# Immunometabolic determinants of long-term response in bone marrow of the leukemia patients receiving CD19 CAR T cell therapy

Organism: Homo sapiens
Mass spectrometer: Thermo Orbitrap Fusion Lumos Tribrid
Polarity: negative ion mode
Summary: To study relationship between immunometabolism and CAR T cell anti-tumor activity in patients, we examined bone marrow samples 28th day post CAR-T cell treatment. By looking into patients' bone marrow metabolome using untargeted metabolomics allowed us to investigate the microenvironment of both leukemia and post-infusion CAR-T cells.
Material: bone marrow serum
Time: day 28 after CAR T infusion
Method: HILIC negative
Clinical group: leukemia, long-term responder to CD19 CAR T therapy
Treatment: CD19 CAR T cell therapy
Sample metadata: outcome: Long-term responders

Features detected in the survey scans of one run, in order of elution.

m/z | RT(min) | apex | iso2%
460.315 | 1.37 | 1.5e5 | -
79.957 | 1.37 | 1.3e5 | -
513.416 | 1.38 | 8.0e5 | -
580.386 | 1.38 | 4.4e5 | -
433.296 | 1.38 | 4.3e5 | -
574.397 | 1.38 | 3.2e5 | -
524.323 | 1.38 | 2.6e5 | -
248.973 | 1.38 | 2.3e5 | -
502.339 | 1.38 | 2.0e5 | -
498.308 | 1.38 | 1.7e5 | -
341.270 | 1.39 | 1.5e6 | -
367.286 | 1.39 | 7.2e5 | -
542.280 | 1.39 | 6.8e5 | -
469.390 | 1.39 | 4.9e5 | -
611.490 | 1.39 | 3.5e5 | -
137.024 | 1.39 | 2.7e5 | -
572.381 | 1.39 | 2.5e5 | -
598.397 | 1.39 | 2.5e5 | -
319.231 | 1.39 | 2.1e5 | -
608.462 | 1.39 | 1.2e5 | -
277.144 | 1.40 | 1.2e6 | -
533.385 | 1.40 | 1.1e6 | -
93.035 | 1.40 | 8.9e5 | -
211.134 | 1.40 | 7.8e5 | -
209.155 | 1.40 | 4.7e5 | -
609.474 | 1.40 | 4.4e5 | -
327.254 | 1.40 | 4.2e5 | -
459.312 | 1.40 | 4.1e5 | -
197.118 | 1.40 | 4.0e5 | -
293.212 | 1.40 | 3.7e5 | -
552.355 | 1.40 | 3.3e5 | -
239.075 | 1.40 | 3.1e5 | -
178.298 | 1.40 | 3.1e5 | -
169.018 | 1.40 | 2.6e5 | -
546.365 | 1.40 | 2.6e5 | -
374.219 | 1.40 | 2.4e5 | -
559.400 | 1.40 | 2.3e5 | -
383.281 | 1.40 | 2.3e5 | -
410.300 | 1.40 | 2.3e5 | -
503.339 | 1.40 | 1.9e5 | -
376.234 | 1.40 | 1.7e5 | -
295.182 | 1.40 | 1.7e5 | -
325.239 | 1.41 | 1.5e6 | -
299.259 | 1.41 | 1.3e6 | -
363.254 | 1.41 | 1.2e6 | -
253.145 | 1.41 | 1.2e6 | -
297.244 | 1.41 | 1.2e6 | -
507.369 | 1.41 | 1.1e6 | -
309.171 | 1.41 | 1.0e6 | -
379.286 | 1.41 | 9.8e5 | -
269.212 | 1.41 | 7.7e5 | -
267.197 | 1.41 | 7.7e5 | -
163.076 | 1.41 | 6.6e5 | -
295.228 | 1.41 | 6.4e5 | -
467.338 | 1.41 | 4.6e5 | -
553.411 | 1.41 | 3.9e5 | -
465.322 | 1.41 | 2.9e5 | -
455.248 | 1.41 | 2.6e5 | -
421.297 | 1.41 | 2.5e5 | -
561.416 | 1.41 | 2.3e5 | -
294.077 | 1.41 | 2.0e5 | -
122.976 | 1.41 | 1.8e5 | -
178.994 | 1.41 | 1.7e5 | -
245.067 | 1.41 | 1.7e5 | -
379.249 | 1.41 | 1.7e5 | -
544.350 | 1.41 | 1.6e5 | -
393.265 | 1.41 | 1.6e5 | -
292.192 | 1.41 | 1.2e5 | -
197.049 | 1.41 | 1.2e5 | -
373.169 | 1.41 | 1.1e5 | -
493.354 | 1.41 | 1.0e5 | -
377.270 | 1.42 | 1.5e6 | -
213.150 | 1.42 | 1.4e6 | -
425.201 | 1.42 | 1.3e6 | -
349.239 | 1.42 | 1.2e6 | -
323.223 | 1.42 | 1.2e6 | -
243.197 | 1.42 | 1.0e6 | -
182.046 | 1.42 | 9.9e5 | -
479.338 | 1.42 | 9.8e5 | -
407.281 | 1.42 | 8.2e5 | -
239.085 | 1.42 | 7.7e5 | -
115.004 | 1.42 | 6.8e5 | -
505.354 | 1.42 | 6.6e5 | -
361.239 | 1.42 | 4.6e5 | -
375.254 | 1.42 | 3.9e5 | -
455.338 | 1.42 | 3.7e5 | -
233.155 | 1.42 | 3.7e5 | -
183.103 | 1.42 | 3.7e5 | -
551.396 | 1.42 | 3.3e5 | -
381.265 | 1.42 | 2.3e5 | -
549.381 | 1.42 | 2.3e5 | -
365.233 | 1.42 | 1.9e5 | -
227.129 | 1.42 | 1.9e5 | -
227.165 | 1.42 | 1.7e5 | -
209.118 | 1.42 | 1.6e5 | -
397.296 | 1.42 | 1.6e5 | -
417.338 | 1.42 | 1.6e5 | -
229.181 | 1.42 | 1.5e5 | -
493.274 | 1.42 | 1.5e5 | -
250.145 | 1.42 | 1.4e5 | -
419.281 | 1.42 | 1.3e5 | -
308.138 | 1.42 | 1.3e5 | -
71.014 | 1.42 | 1.3e5 | -
239.165 | 1.43 | 1.2e6 | -
335.223 | 1.43 | 8.0e5 | -
185.118 | 1.43 | 6.0e5 | -
331.192 | 1.43 | 6.0e5 | -
401.201 | 1.43 | 6.0e5 | -
327.218 | 1.43 | 4.6e5 | -
385.238 | 1.43 | 3.3e5 | -
449.291 | 1.43 | 3.1e5 | -
239.129 | 1.43 | 2.7e5 | -
201.150 | 1.43 | 2.5e5 | -
199.134 | 1.43 | 2.5e5 | -
287.223 | 1.43 | 2.3e5 | -
199.098 | 1.43 | 1.8e5 | -
395.281 | 1.43 | 1.7e5 | -
355.249 | 1.43 | 1.6e5 | -
237.150 | 1.43 | 1.4e5 | -
515.305 | 1.43 | 1.3e5 | -
223.134 | 1.43 | 1.1e5 | -
283.109 | 1.44 | 1.4e6 | -
157.087 | 1.44 | 1.1e6 | -
405.265 | 1.44 | 3.5e5 | -
294.620 | 1.44 | 3.5e5 | -
160.040 | 1.44 | 3.0e5 | -
364.075 | 1.44 | 2.7e5 | -
189.056 | 1.44 | 2.6e5 | -
243.160 | 1.44 | 2.2e5 | -
269.131 | 1.44 | 2.0e5 | -
523.364 | 1.44 | 1.1e5 | -
242.090 | 1.45 | 1.1e6 | -
129.019 | 1.45 | 7.2e5 | -
205.035 | 1.45 | 5.9e5 | -
507.224 | 1.45 | 4.9e5 | -
597.273 | 1.45 | 4.6e5 | -
351.164 | 1.45 | 2.2e5 | -
265.217 | 1.45 | 1.8e5 | -
85.029 | 1.45 | 1.3e5 | -
353.061 | 1.45 | 1.0e5 | -
498.308 | 1.45 | 9.1e4 | -
427.216 | 1.47 | 9.8e5 | -
457.354 | 1.47 | 8.9e5 | -
299.223 | 1.47 | 8.2e5 | -
265.075 | 1.47 | 2.9e5 | -
523.401 | 1.47 | 1.3e5 | -
426.250 | 1.47 | 1.1e5 | -
418.326 | 1.47 | 1.0e5 | -
319.264 | 1.48 | 7.1e5 | -
321.207 | 1.48 | 3.2e5 | -
427.359 | 1.48 | 1.8e5 | -
395.153 | 1.48 | 1.2e5 | -
495.333 | 1.48 | 1.2e5 | -
143.991 | 1.48 | 1.0e5 | -
215.165 | 1.49 | 8.6e5 | -
146.966 | 1.49 | 7.8e5 | -
290.969 | 1.49 | 4.7e5 | -
211.098 | 1.49 | 1.7e5 | -
581.322 | 1.49 | 1.6e5 | -
557.321 | 1.50 | 4.2e5 | -
516.318 | 1.50 | 2.1e5 | -
257.239 | 1.50 | 1.0e5 | -
399.327 | 1.51 | 1.0e6 | -
399.185 | 1.51 | 8.1e5 | -
452.193 | 1.51 | 3.7e5 | -
563.432 | 1.51 | 3.7e5 | -
373.311 | 1.51 | 2.7e5 | -
266.551 | 1.51 | 2.3e5 | -
267.233 | 1.51 | 1.4e5 | -
585.353 | 1.51 | 1.4e5 | -
445.369 | 1.51 | 1.1e5 | -
373.238 | 1.51 | 9.6e4 | -
456.342 | 1.51 | 8.3e4 | -
359.187 | 1.52 | 2.8e5 | -
449.219 | 1.52 | 2.6e5 | -
583.337 | 1.52 | 2.1e5 | -
375.327 | 1.52 | 1.4e5 | -
554.415 | 1.52 | 1.3e5 | -
497.349 | 1.52 | 1.2e5 | -
115.921 | 1.52 | 9.3e4 | -
305.249 | 1.52 | 8.1e4 | -
217.062 | 1.52 | 2.0e5 | -
388.258 | 1.52 | 8.8e4 | -
469.317 | 1.52 | 8.6e4 | -
265.145 | 1.53 | 7.3e5 | -
214.033 | 1.53 | 3.4e5 | -
114.020 | 1.53 | 2.4e5 | -
521.385 | 1.53 | 2.2e5 | -
299.142 | 1.53 | 1.9e5 | -
552.399 | 1.53 | 1.1e5 | -
569.479 | 1.53 | 1.0e5 | -
244.976 | 1.53 | 9.7e4 | -
235.972 | 1.53 | 8.6e4 | -
329.175 | 1.53 | 7.4e4 | -
310.211 | 1.54 | 7.8e5 | -
294.077 | 1.54 | 5.5e5 | -
129.052 | 1.54 | 2.6e5 | -
329.140 | 1.54 | 1.4e5 | -
269.139 | 1.54 | 1.1e5 | -
273.146 | 1.55 | 3.4e5 | -
